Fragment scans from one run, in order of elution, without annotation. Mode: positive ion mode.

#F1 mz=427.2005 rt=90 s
    105.032   23
    138.066   10
    145.027   29
    159.074   13
    163.059   10
    177.054   100
    178.059   7
    242.956   9
    256.107   10
    263.214   8
    265.145   13
    279.034   8
    293.031   7
    305.154   10
    308.938   8
    343.171   18
    363.422   7
    375.099   8
    383.043   8
    409.202   8
    425.065   8
    425.099   13

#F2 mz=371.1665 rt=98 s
    95.086   7
    102.969   5
    119.046   6
    145.028   14
    147.042   19
    148.048   6
    164.077   5
    174.053   5
    177.054   21
    193.057   6
    198.969   5
    250.066   6
    251.088   5
    259.086   5
    268.080   9
    321.033   7
    327.161   6
    347.743   5
    360.191   8
    361.038   5
    369.158   10
    371.166   100

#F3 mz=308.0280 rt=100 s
    103.037   8
    124.991   8
    127.035   29
    145.048   16
    159.042   8
    177.051   15
    188.067   10
    205.067   13
    218.079   17
    223.057   8
    226.985   9
    236.017   9
    246.107   35
    247.118   11
    267.004   9
    277.085   9
    285.010   21
    288.124   15
    290.316   10
    295.066   8
    305.964   8
    306.130   100

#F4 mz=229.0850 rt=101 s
    86.096   5
    87.089   3
    116.065   3
    120.078   3
    127.043   5
    131.049   4
    152.951   3
    155.081   3
    156.975   5
    165.053   3
    168.076   4
    169.071   6
    175.039   14
    176.038   6
    182.079   4
    183.146   3
    187.034   10
    204.966   4
    213.057   6
    215.812   3
    226.061   3
    229.084   100

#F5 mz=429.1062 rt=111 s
    127.038   12
    147.041   10
    180.053   14
    235.101   23
    253.110   42
    255.982   10
    261.083   13
    267.155   9
    271.120   44
    272.124   32
    279.098   24
    289.132   11
    297.099   30
    315.111   100
    316.110   13
    333.107   11
    334.138   9
    343.108   10
    344.110   12
    401.104   10
    419.128   10
    429.100   15

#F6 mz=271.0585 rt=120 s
    110.976   13
    120.081   100
    144.079   18
    165.089   12
    166.087   21
    172.076   43
    202.083   77
    206.082   12
    211.133   13
    219.770   14
    220.067   18
    222.048   16
    226.086   21
    228.056   23
    230.078   29
    237.064   29
    238.074   13
    247.055   12
    252.083   36
    256.130   36
    264.055   13
    271.058   23

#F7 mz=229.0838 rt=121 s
    85.024   7
    87.050   4
    127.040   14
    131.051   8
    158.994   12
    159.034   4
    172.139   4
    173.015   4
    175.040   4
    175.814   4
    180.027   6
    187.039   8
    191.022   6
    193.096   7
    195.018   6
    196.049   51
    202.982   9
    204.963   5
    205.052   6
    217.030   5
    219.016   9
    229.083   100

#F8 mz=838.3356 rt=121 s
    157.060   5
    177.054   7
    208.069   9
    225.093   8
    226.025   5
    257.089   5
    285.132   8
    338.128   6
    347.103   5
    355.139   5
    357.107   6
    388.161   15
    419.193   6
    439.169   5
    503.209   21
    504.183   6
    505.122   5
    598.971   5
    810.345   7
    820.325   6
    836.030   7
    838.335   100

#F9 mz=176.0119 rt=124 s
    106.991   100
    119.048   80
    125.001   56
    149.057   59
    152.017   49
    152.952   49
    156.962   49
    158.002   66
    158.973   78
    161.049   78
    174.001   80

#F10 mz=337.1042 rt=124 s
    147.049   6
    151.034   7
    172.902   7
    195.081   8
    232.048   6
    239.027   8
    240.025   6
    277.174   6
    290.082   10
    291.088   6
    293.113   8
    295.105   8
    295.951   8
    296.063   13
    299.085   6
    305.066   12
    308.908   9
    313.920   9
    321.133   7
    325.652   8
    335.108   7
    337.105   100

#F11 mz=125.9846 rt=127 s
    84.935   6
    84.959   100
    85.039   11
    102.969   17
    118.965   10
    119.954   6

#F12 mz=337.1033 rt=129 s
    81.033   27
    85.027   14
    86.031   9
    91.053   96
    109.029   17
    121.028   10
    127.038   38
    155.052   12
    177.024   10
    181.060   14
    199.072   12
    219.081   9
    231.049   40
    239.105   10
    260.078   11
    273.904   12
    304.919   9
    312.921   26
    327.081   10
    328.914   9
    331.003   12
    337.104   100

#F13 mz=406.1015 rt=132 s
    85.026   14
    146.027   9
    215.052   12
    237.023   29
    252.996   10
    261.054   24
    270.054   20
    281.126   10
    285.027   13
    303.087   32
    309.069   9
    325.080   19
    333.058   28
    344.021   12
    355.863   10
    359.051   23
    377.050   41
    378.056   12
    395.063   40
    396.064   20
    397.088   12
    406.098   100

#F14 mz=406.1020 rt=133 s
    103.042   9
    129.047   12
    142.998   8
    148.080   10
    153.015   12
    165.092   13
    213.092   8
    233.139   9
    236.001   9
    237.285   10
    243.166   13
    244.086   8
    269.043   9
    332.060   13
    337.046   10
    358.954   8
    360.431   8
    384.154   9
    395.067   17
    398.086   9
    401.466   11
    406.102   100

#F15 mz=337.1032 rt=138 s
    136.062   8
    147.969   9
    148.057   10
    173.085   6
    177.014   6
    177.054   17
    185.116   6
    204.125   6
    207.042   8
    207.063   9
    221.017   9
    229.079   7
    248.052   8
    251.074   9
    255.015   7
    276.194   6
    293.088   6
    297.870   8
    308.000   7
    318.058   13
    323.029   6
    337.103   100

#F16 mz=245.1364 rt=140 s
    101.057   18
    111.042   23
    123.077   12
    127.039   12
    129.051   14
    131.051   10
    147.072   13
    169.057   11
    176.996   9
    178.007   8
    187.097   19
    190.985   12
    199.025   9
    210.044   12
    218.933   10
    221.004   12
    223.068   9
    229.085   19
    233.089   18
    235.109   9
    239.938   12
    245.136   100

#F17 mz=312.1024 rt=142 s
    98.974   19
    135.041   15
    136.076   11
    145.016   10
    149.058   28
    158.997   14
    167.069   36
    177.009   17
    177.051   28
    177.070   13
    205.102   12
    209.043   14
    212.108   10
    220.911   14
    236.953   11
    240.083   27
    244.095   11
    261.074   10
    282.089   22
    303.110   23
    310.132   10
    312.102   100

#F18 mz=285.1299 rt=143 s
    91.053   9
    144.016   11
    155.020   11
    156.076   14
    161.016   14
    162.036   20
    191.068   15
    193.027   10
    221.035   9
    235.938   12
    238.132   11
    242.083   30
    244.069   9
    250.955   12
    252.985   11
    259.066   10
    263.064   20
    264.081   16
    266.089   15
    269.908   18
    274.043   11
    285.132   100

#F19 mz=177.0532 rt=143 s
    117.035   21
    120.034   10
    139.994   5
    145.027   7
    146.029   8
    149.062   6
    150.009   14
    150.062   5
    158.003   15
    166.986   12
    177.052   100

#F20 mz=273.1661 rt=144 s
    128.985   10
    133.103   9
    145.020   13
    158.996   12
    176.064   15
    181.088   9
    191.054   12
    193.054   21
    202.084   15
    203.180   10
    207.913   10
    210.947   9
    224.073   10
    226.066   12
    234.952   32
    249.918   9
    253.047   9
    255.128   9
    258.129   11
    263.055   17
    268.725   9
    273.167   100

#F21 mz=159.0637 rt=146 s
    75.041   3
    98.972   5
    99.043   6
    100.978   2
    106.990   7
    117.048   4
    125.001   13
    131.971   2
    134.984   4
    135.981   3
    140.000   2
    141.018   1
    156.032   5
    159.063   100

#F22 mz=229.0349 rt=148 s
    83.048   25
    105.016   41
    109.035   21
    115.054   34
    127.040   100
    147.040   25
    159.042   69
    160.047   22
    165.023   29
    171.059   22
    175.038   89
    187.035   63
    189.010   30
    191.025   26
    196.066   34
    197.071   31
    200.048   34
    213.050   85
    214.060   65
    226.963   26
    227.018   41
    229.039   46

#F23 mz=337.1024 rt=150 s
    83.082   7
    105.034   7
    121.027   8
    121.098   8
    139.073   7
    179.029   10
    205.076   9
    222.024   7
    225.071   10
    231.058   7
    248.049   11
    254.039   9
    259.053   7
    262.034   7
    263.055   7
    267.024   8
    273.072   8
    294.913   17
    305.088   10
    312.921   13
    314.925   7
    337.104   100

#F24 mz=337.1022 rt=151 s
    101.004   8
    141.064   7
    145.034   6
    149.014   6
    167.067   6
    189.989   8
    215.027   9
    219.104   6
    232.019   10
    244.001   6
    263.050   6
    273.101   6
    276.909   14
    289.072   10
    289.978   6
    300.156   9
    307.119   8
    314.922   8
    318.087   10
    325.069   6
    332.057   6
    337.099   100

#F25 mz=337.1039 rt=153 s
    91.053   6
    97.069   6
    103.051   6
    148.028   7
    167.052   6
    175.039   10
    177.053   13
    201.006   9
    207.070   20
    219.059   11
    219.776   9
    222.019   8
    255.021   9
    269.918   6
    271.006   6
    276.057   25
    285.060   6
    287.067   8
    293.073   7
    299.116   7
    312.922   6
    337.103   100

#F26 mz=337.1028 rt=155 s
    87.043   14
    107.086   17
    145.085   14
    153.019   14
    157.029   14
    174.979   17
    186.068   11
    189.087   18
    206.122   14
    207.065   15
    245.100   14
    276.901   17
    292.138   12
    297.036   12
    305.095   16
    307.075   15
    310.063   17
    316.097   12
    329.091   16
    331.094   12
    335.104   19
    337.102   100

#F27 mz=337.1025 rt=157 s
    135.018   10
    135.039   11
    151.050   10
    171.084   12
    178.056   11
    189.068   10
    197.028   17
    198.037   10
    204.032   12
    207.069   11
    209.078   10
    237.026   10
    251.043   11
    253.051   11
    277.042   15
    278.121   10
    282.049   16
    305.048   12
    312.105   11
    320.157   12
    327.296   13
    337.106   100

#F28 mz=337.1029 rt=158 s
    101.057   6
    119.049   9
    142.075   5
    147.040   5
    151.036   5
    157.085   4
    177.051   7
    191.022   5
    202.070   4
    219.015   11
    229.036   4
    300.194   4
    303.080   6
    303.135   6
    304.074   5
    306.896   6
    313.035   6
    313.921   5
    315.107   4
    316.919   6
    326.137   13
    337.102   100

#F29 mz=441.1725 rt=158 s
    127.040   6
    150.078   5
    166.952   5
    192.074   6
    280.144   5
    287.032   7
    289.051   27
    292.023   5
    308.088   5
    312.039   5
    354.103   8
    396.169   5
    397.158   8
    397.188   12
    399.654   5
    403.208   5
    417.121   7
    435.170   8
    439.114   5
    439.159   23
    439.229   26
    441.167   100

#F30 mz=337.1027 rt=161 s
    110.974   6
    122.036   6
    155.004   6
    173.013   6
    175.040   17
    177.055   7
    190.057   6
    201.006   9
    203.087   6
    207.068   9
    219.019   7
    222.027   8
    271.059   17
    283.070   6
    294.055   7
    309.080   6
    315.089   48
    320.959   6
    322.118   6
    333.102   6
    335.112   6
    337.104   100

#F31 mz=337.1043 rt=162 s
    130.069   6
    134.997   6
    149.059   6
    156.876   7
    169.092   6
    175.038   22
    208.787   8
    237.031   11
    271.063   14
    279.070   11
    284.073   8
    295.052   6
    298.072   7
    304.710   6
    312.931   16
    315.088   15
    315.121   6
    317.085   9
    317.107   8
    318.067   6
    327.047   7
    337.101   100

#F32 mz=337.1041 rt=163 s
    138.051   7
    147.051   10
    163.062   7
    190.028   8
    203.019   7
    207.071   9
    208.079   7
    219.015   9
    243.105   10
    257.986   7
    259.892   11
    266.086   7
    276.904   7
    277.911   7
    278.116   7
    282.879   12
    294.926   14
    304.068   9
    319.034   7
    322.093   8
    324.095   10
    337.103   100

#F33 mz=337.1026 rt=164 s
    86.098   8
    95.083   8
    105.030   9
    107.046   7
    121.025   7
    129.068   11
    153.126   7
    179.052   8
    186.955   7
    205.050   7
    218.014   9
    227.074   9
    236.259   8
    236.938   11
    239.058   17
    294.919   19
    296.922   15
    307.067   9
    312.935   13
    316.089   7
    326.080   8
    337.102   100

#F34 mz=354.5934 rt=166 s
    135.975   10
    139.117   10
    141.987   8
    153.018   31
    161.006   11
    177.051   26
    179.031   13
    186.018   8
    203.022   13
    219.016   17
    233.028   8
    237.027   10
    261.048   20
    276.988   10
    303.083   77
    304.090   19
    325.075   67
    334.079   63
    341.030   9
    343.083   100
    346.001   10
    346.105   11

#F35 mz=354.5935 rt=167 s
    85.029   12
    153.017   28
    154.021   10
    158.994   8
    163.039   8
    177.051   28
    178.056   9
    185.008   20
    189.002   9
    210.019   8
    219.011   17
    222.032   8
    237.028   14
    261.066   9
    269.026   11
    279.062   8
    303.085   67
    325.074   56
    334.083   49
    343.010   8
    343.088   100
    344.091   19

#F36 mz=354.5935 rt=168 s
    119.047   9
    129.056   9
    149.056   12
    153.021   16
    158.995   9
    170.994   10
    177.053   48
    201.009   13
    207.066   10
    219.009   11
    224.052   12
    228.028   10
    237.021   12
    245.042   9
    252.029   13
    303.048   11
    303.084   87
    305.115   9
    325.076   51
    325.348   13
    334.082   74
    343.086   100

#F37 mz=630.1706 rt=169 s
    85.028   12
    129.054   10
    137.059   9
    147.063   7
    153.017   9
    177.052   12
    286.048   19
    301.072   100
    302.071   11
    303.084   84
    304.084   11
    325.069   12
    331.100   27
    375.034   15
    393.052   22
    394.052   9
    449.147   11
    463.135   12
    476.115   15
    609.193   14
    628.158   9
    630.175   33

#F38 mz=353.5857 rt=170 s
    98.972   12
    118.060   10
    124.052   12
    152.979   12
    167.069   25
    177.009   11
    177.059   10
    187.079   11
    201.006   11
    203.021   18
    219.014   20
    237.028   22
    250.063   23
    254.997   15
    286.046   32
    300.943   12
    301.070   100
    303.094   17
    329.113   13
    332.013   11
    333.048   13
    333.073   23

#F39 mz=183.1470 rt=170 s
    84.956   4
    85.061   4
    97.966   4
    118.942   2
    123.079   4
    141.957   6
    142.961   3
    142.985   3
    145.061   4
    156.138   100
    156.193   2
    157.143   3
    158.067   4
    159.965   15
    174.970   3
    175.037   6
    180.058   3
    183.147   97

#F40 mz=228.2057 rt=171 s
    98.970   7
    113.959   7
    121.098   8
    156.135   7
    159.042   11
    168.947   11
    175.039   41
    177.005   16
    181.080   9
    183.149   100
    185.057   7
    186.013   9
    186.962   8
    187.076   10
    191.021   8
    200.014   7
    207.022   9
    208.078   13
    209.118   10
    209.978   9
    225.112   10
    228.206   75

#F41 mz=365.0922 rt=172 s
    121.065   13
    153.014   21
    156.137   21
    170.999   16
    203.024   20
    203.174   13
    219.019   22
    237.026   42
    243.088   13
    258.051   20
    286.049   19
    300.996   15
    301.068   100
    302.073   20
    303.083   16
    325.066   35
    331.036   12
    333.074   35
    334.080   16
    342.082   12
    343.087   24
    346.061   25

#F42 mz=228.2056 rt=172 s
    119.085   4
    121.060   4
    145.928   4
    156.138   11
    159.047   9
    169.065   6
    175.041   10
    176.023   6
    177.011   4
    181.948   8
    183.147   100
    186.957   5
    187.047   5
    189.054   6
    190.063   5
    209.121   4
    211.070   4
    213.049   11
    214.057   9
    221.066   5
    222.028   9
    228.205   36

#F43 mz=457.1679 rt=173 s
    123.123   8
    127.039   9
    131.047   7
    133.104   6
    135.004   6
    153.132   8
    175.148   7
    183.152   6
    185.038   9
    191.146   9
    192.104   6
    243.049   8
    243.073   7
    247.105   7
    371.161   14
    372.161   6
    373.151   10
    413.182   25
    414.203   14
    425.117   6
    455.143   9
    457.170   100

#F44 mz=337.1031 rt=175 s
    110.974   7
    121.027   6
    156.137   11
    177.074   10
    189.124   6
    204.019   9
    206.053   8
    208.980   7
    232.007   6
    238.127   9
    243.043   8
    251.074   8
    273.041   7
    280.068   6
    294.063   9
    295.931   10
    304.067   8
    317.059   6
    318.134   6
    319.005   9
    321.041   9
    337.100   100

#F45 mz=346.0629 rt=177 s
    139.003   9
    140.982   19
    157.019   13
    165.008   9
    175.038   21
    182.998   15
    195.012   9
    201.136   15
    203.022   10
    219.016   13
    245.118   12
    249.084   11
    253.033   12
    259.052   10
    261.027   12
    274.105   10
    289.028   18
    324.064   44
    325.065   14
    332.050   26
    333.056   11
    346.062   100

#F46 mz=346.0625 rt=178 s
    86.031   12
    129.982   11
    130.994   11
    142.999   14
    158.997   14
    174.956   13
    177.011   22
    177.054   13
    184.008   14
    196.002   13
    204.996   12
    243.171   11
    247.046   12
    255.019   12
    289.015   12
    318.034   12
    324.069   21
    331.938   15
    332.055   28
    333.071   11
    337.051   12
    346.063   100

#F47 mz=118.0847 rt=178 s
    117.035   5
    117.957   5
    118.085   100
    118.120   8

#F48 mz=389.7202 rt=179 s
    86.095   8
    141.102   3
    144.079   4
    151.036   4
    164.806   3
    178.969   3
    185.100   5
    210.093   3
    235.136   5
    237.138   4
    244.104   4
    283.120   3
    333.179   4
    340.207   6
    340.706   5
    341.195   4
    351.208   5
    354.200   5
    375.721   10
    376.218   9
    381.219   5
    389.720   100

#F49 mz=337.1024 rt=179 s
    94.069   6
    121.032   5
    121.062   7
    129.068   6
    149.061   11
    173.056   6
    197.049   6
    217.117   6
    235.071   6
    247.119   5
    259.092   6
    263.002   5
    265.052   6
    272.804   7
    277.023   5
    294.920   11
    300.115   9
    312.929   7
    317.043   7
    324.127   8
    326.045   12
    337.104   100

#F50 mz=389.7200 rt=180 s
    86.097   9
    130.063   6
    165.100   7
    185.104   7
    210.143   4
    213.003   6
    217.003   4
    291.033   4
    297.760   7
    321.053   4
    327.193   5
    331.120   4
    340.205   16
    340.699   13
    354.208   8
    358.046   4
    365.121   5
    373.969   6
    375.727   12
    376.219   11
    376.715   5
    389.719   100

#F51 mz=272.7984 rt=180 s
    87.042   6
    130.061   41
    135.042   7
    147.078   6
    161.029   6
    166.074   8
    175.034   6
    177.051   6
    184.083   7
    189.075   7
    196.068   6
    202.070   7
    203.058   7
    204.045   7
    229.995   7
    234.093   6
    234.950   16
    237.113   7
    252.961   7
    256.136   10
    271.074   6
    272.799   100

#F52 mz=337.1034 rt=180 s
    119.087   5
    133.099   6
    142.079   6
    159.044   9
    202.077   6
    229.038   7
    255.081   7
    289.051   6
    290.060   8
    294.182   6
    297.083   5
    299.877   9
    302.080   6
    312.928   11
    314.915   5
    315.099   6
    317.055   8
    321.060   7
    324.091   7
    330.933   6
    335.092   7
    337.099   100

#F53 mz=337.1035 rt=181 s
    95.023   6
    97.017   5
    119.046   8
    131.084   5
    137.063   6
    159.063   6
    161.005   7
    164.041   6
    181.042   6
    237.027   11
    261.100   7
    271.036   11
    277.092   5
    279.029   6
    287.098   6
    291.892   5
    296.918   6
    308.910   6
    313.309   8
    314.901   8
    335.051   6
    337.101   100

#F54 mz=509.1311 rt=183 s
    127.032   11
    145.026   17
    147.092   12
    175.039   10
    177.053   50
    191.079   19
    192.018   11
    207.068   28
    208.060   11
    219.098   14
    247.093   11
    248.031   11
    281.077   14
    295.047   11
    359.039   12
    367.054   11
    377.069   13
    389.168   19
    395.065   13
    396.212   11
    434.017   12
    494.169   100

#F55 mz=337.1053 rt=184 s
    85.031   9
    110.973   6
    164.080   6
    175.034   6
    185.997   6
    203.074   9
    235.867   8
    240.024   7
    252.015   6
    252.054   5
    262.992   6
    263.067   6
    277.074   8
    294.915   6
    301.128   9
    310.045   7
    311.310   10
    312.921   8
    325.857   6
    326.043   6
    331.129   6
    337.103   100

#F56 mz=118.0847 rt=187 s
    75.042   7
    78.983   14
    83.951   7
    118.084   100

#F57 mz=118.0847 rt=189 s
    117.030   10
    117.090   7
    118.085   100
    118.119   6

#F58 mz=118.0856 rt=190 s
    76.924   7
    89.035   7
    96.995   5
    118.085   100

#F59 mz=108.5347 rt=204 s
    87.001   100
    96.006   19
    97.011   57
    98.009   32
    99.011   56

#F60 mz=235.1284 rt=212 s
    157.100   11
    169.950   7
    180.927   13
    184.966   6
    193.971   6
    198.970   4
    202.983   9
    206.920   13
    211.986   6
    212.968   13
    216.928   8
    217.814   6
    229.990   7
    231.925   11
    235.131   100

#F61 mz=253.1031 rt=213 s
    118.987   10
    121.059   12
    123.040   56
    137.054   24
    156.993   11
    171.986   9
    175.014   12
    177.009   13
    179.069   43
    206.014   7
    206.161   6
    212.960   20
    228.961   8
    230.992   7
    235.935   11
    253.105   100

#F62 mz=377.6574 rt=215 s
    147.982   2
    207.086   1
    242.099   2
    274.101   1
    291.123   2
    298.113   2
    305.141   1
    337.928   2
    341.157   2
    351.132   1
    354.656   12
    355.156   4
    355.665   2
    360.146   1
    362.651   7
    362.695   1
    363.156   4
    363.666   2
    368.651   7
    369.155   4
    376.136   2
    377.657   100

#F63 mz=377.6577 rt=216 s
    105.030   2
    189.062   2
    221.049   1
    243.046   1
    245.086   1
    251.106   1
    264.100   1
    265.069   1
    292.117   1
    331.659   2
    340.659   3
    345.652   2
    352.659   2
    354.145   2
    354.654   9
    355.162   2
    362.651   7
    363.155   1
    368.653   7
    369.156   3
    375.123   1
    377.658   100

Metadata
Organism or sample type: Citrus sinensis
Acquired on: maXis 4G
Study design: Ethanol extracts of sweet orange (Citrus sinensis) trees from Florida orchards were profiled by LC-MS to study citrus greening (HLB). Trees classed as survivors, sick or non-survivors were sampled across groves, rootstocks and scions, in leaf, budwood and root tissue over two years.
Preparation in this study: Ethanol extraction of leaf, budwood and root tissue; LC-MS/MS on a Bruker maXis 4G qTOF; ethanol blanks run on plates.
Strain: Parson Brown scion
Material: Leaf
Health: Sick
Genotype: rootstock Sour Orange
Extract: ethanol
Disease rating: 3
Setting: orchard grove
Study: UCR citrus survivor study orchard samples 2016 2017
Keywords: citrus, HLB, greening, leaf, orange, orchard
